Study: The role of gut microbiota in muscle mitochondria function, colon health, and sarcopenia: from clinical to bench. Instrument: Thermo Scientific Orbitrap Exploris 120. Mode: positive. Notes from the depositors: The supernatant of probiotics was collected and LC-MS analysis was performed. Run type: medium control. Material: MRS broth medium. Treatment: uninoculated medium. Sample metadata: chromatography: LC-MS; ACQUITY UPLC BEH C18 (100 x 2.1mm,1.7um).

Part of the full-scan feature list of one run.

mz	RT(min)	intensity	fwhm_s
429.2	3.01	2.2e6	5
241.1	3.01	1.1e6	3
145.1	3.01	1.0e6	3
253.1	3.01	9.5e5	5
613.4	3.01	8.2e5	5
186.1	3.01	7.5e5	7
591.3	3.01	6.1e5	7
553.3	3.02	6.0e6	6
377.2	3.02	4.9e6	7
387.2	3.02	4.0e6	5
294.2	3.02	3.6e6	5
317.2	3.02	3.0e6	5
316.2	3.02	3.0e6	4
306.2	3.02	2.8e6	3
698.4	3.02	2.1e6	5
466.2	3.02	1.6e6	3
409.2	3.02	1.4e6	3
525.3	3.02	1.4e6	3
535.3	3.02	1.2e6	5
533.3	3.02	1.1e6	5
679.4	3.02	1.1e6	3
450.2	3.02	1.1e6	3
701.4	3.02	9.3e5	3
339.2	3.02	8.4e5	4
635.4	3.02	8.2e5	5
569.3	3.02	7.8e5	5
613.9	3.02	7.1e5	3
627.4	3.02	6.9e5	5
428.2	3.02	6.6e5	8
501.3	3.02	6.5e5	3
679.9	3.02	6.5e5	4
547.3	3.02	6.3e5	4
720.4	3.02	6.1e5	5
1001.5	3.02	6.1e5	3
507.3	3.02	5.9e5	5
635.9	3.02	5.3e5	3
147.1	3.03	5.9e6	3
123.0	3.03	5.2e6	3
350.1	3.03	2.1e6	4
401.3	3.03	1.8e6	3
333.2	3.03	1.5e6	3
391.2	3.03	1.4e6	3
476.2	3.03	1.4e6	2
657.4	3.03	1.2e6	4
503.3	3.03	1.1e6	3
723.4	3.03	1.1e6	4
675.4	3.03	1.0e6	7
454.2	3.03	1.0e6	3
195.1	3.03	1.0e6	4
303.1	3.03	9.2e5	4
188.2	3.03	9.0e5	3
603.3	3.03	8.9e5	3
851.5	3.03	8.5e5	6
407.1	3.03	7.9e5	3
657.9	3.03	7.2e5	4
745.4	3.03	6.8e5	3
281.2	3.03	6.7e5	4
723.9	3.03	6.6e5	3
458.3	3.03	6.1e5	7
701.9	3.03	5.9e5	3
488.2	3.03	5.4e5	5
538.2	3.03	5.4e5	2
86.1	3.04	3.4e6	9
245.1	3.04	2.9e6	3
381.2	3.04	2.8e6	3
284.1	3.04	2.1e6	3
272.1	3.04	1.2e6	9
425.2	3.04	1.0e6	3
371.2	3.04	9.6e5	5
492.2	3.04	6.7e5	3
541.3	3.04	5.6e5	3
146.1	3.07	5.4e6	4
219.0	3.07	4.6e6	2
206.0	3.07	1.6e6	3
156.0	3.07	1.1e6	4
750.3	3.07	8.8e5	3
558.2	3.07	6.2e5	2
148.9	3.08	7.1e5	3
257.0	3.09	2.7e6	3
251.0	3.09	1.8e6	3
167.0	3.09	1.6e6	4
349.0	3.09	9.8e5	3
432.9	3.11	7.4e6	3
726.8	3.11	6.6e6	3
485.9	3.11	6.0e6	3
822.8	3.11	6.0e6	3
290.0	3.11	5.5e6	3
683.9	3.11	4.5e6	3
824.8	3.11	4.2e6	3
585.9	3.11	4.0e6	3
920.8	3.11	3.5e6	3
779.8	3.11	3.4e6	3
922.8	3.11	2.7e6	3
336.9	3.11	2.6e6	3
487.9	3.11	2.2e6	3
781.8	3.11	2.2e6	3
877.8	3.11	2.1e6	3
766.7	3.11	1.9e6	3
826.8	3.11	1.4e6	3
1018.7	3.11	1.4e6	3
879.8	3.11	1.3e6	3
960.7	3.11	1.3e6	3
685.9	3.11	1.2e6	3
292.0	3.11	1.2e6	3
1020.7	3.11	1.1e6	3
962.7	3.11	1.1e6	3
975.8	3.11	9.9e5	3
208.0	3.11	8.8e5	4
443.0	3.11	8.7e5	3
721.8	3.11	8.6e5	3
238.9	3.11	7.7e5	4
70.1	3.11	7.7e5	4
819.8	3.11	7.5e5	3
1060.7	3.11	7.0e5	3
1058.7	3.11	6.7e5	3
723.8	3.11	6.1e5	5
917.8	3.11	5.8e5	3
345.0	3.11	5.6e5	3
318.9	3.11	5.5e5	3
821.8	3.11	5.5e5	3
1022.7	3.11	5.4e5	3
138.9	3.12	8.7e6	3
666.8	3.12	3.3e6	3
290.9	3.12	2.7e6	3
764.7	3.12	2.6e6	3
372.8	3.12	2.4e6	4
470.8	3.12	2.2e6	3
668.8	3.12	2.0e6	3
568.8	3.12	1.6e6	4
862.7	3.12	1.6e6	3
864.7	3.12	1.1e6	3
472.8	3.12	9.8e5	3
374.8	3.12	9.7e5	4
213.0	3.12	9.2e5	3
292.9	3.12	7.8e5	4
570.8	3.12	7.0e5	3
234.0	3.13	4.1e6	3
178.9	3.13	3.0e6	5
490.1	3.13	1.1e6	3
625.9	3.13	7.9e5	2
94.9	3.14	3.9e6	5
315.1	3.14	7.3e5	2
232.1	3.14	5.9e5	4
672.2	3.14	5.4e5	3
156.0	3.15	1.1e6	3
414.2	3.15	7.8e5	4
547.2	3.15	7.1e5	3
346.1	3.17	7.6e5	3
508.2	3.18	3.0e6	3
332.1	3.18	2.5e6	5
315.1	3.18	2.3e6	3
509.2	3.18	2.3e6	3
620.3	3.18	2.2e6	3
228.2	3.18	1.9e6	4
471.3	3.18	1.8e6	3
466.2	3.18	1.1e6	5
658.2	3.18	1.0e6	3
183.1	3.18	9.8e5	5
810.4	3.18	9.3e5	3
338.1	3.18	7.7e5	3
166.1	3.18	7.7e5	17
582.3	3.18	7.2e5	3
546.2	3.18	6.1e5	3
385.2	3.18	5.9e5	3
303.2	3.18	5.9e5	3
373.3	3.18	5.6e5	4
259.1	3.18	5.5e5	7
181.1	3.18	5.4e5	6
198.1	3.19	1.7e6	3
601.2	3.19	9.7e5	2
213.1	3.19	6.8e5	4
674.4	3.20	3.0e6	4
712.3	3.20	2.2e6	4
184.1	3.20	2.0e6	3
464.2	3.20	1.8e6	3
200.1	3.20	1.5e6	3
173.1	3.20	1.5e6	4
343.2	3.20	1.2e6	3
497.3	3.20	6.9e5	4
161.1	3.21	7.4e6	3
563.3	3.21	7.1e6	4
343.1	3.21	6.9e6	3
276.1	3.21	5.7e6	7
127.0	3.21	5.5e6	3
525.3	3.21	3.9e6	3
381.2	3.21	3.3e6	3
601.2	3.21	3.1e6	2
230.1	3.21	3.0e6	3
603.3	3.21	2.8e6	3
428.2	3.21	2.8e6	3
245.2	3.21	2.6e6	3
468.2	3.21	2.3e6	3
430.2	3.21	2.3e6	3
751.4	3.21	2.0e6	3
221.1	3.21	1.9e6	3
303.2	3.21	1.5e6	3
189.1	3.21	1.4e6	4
766.3	3.21	1.4e6	3
502.2	3.21	1.3e6	3
422.2	3.21	1.2e6	3
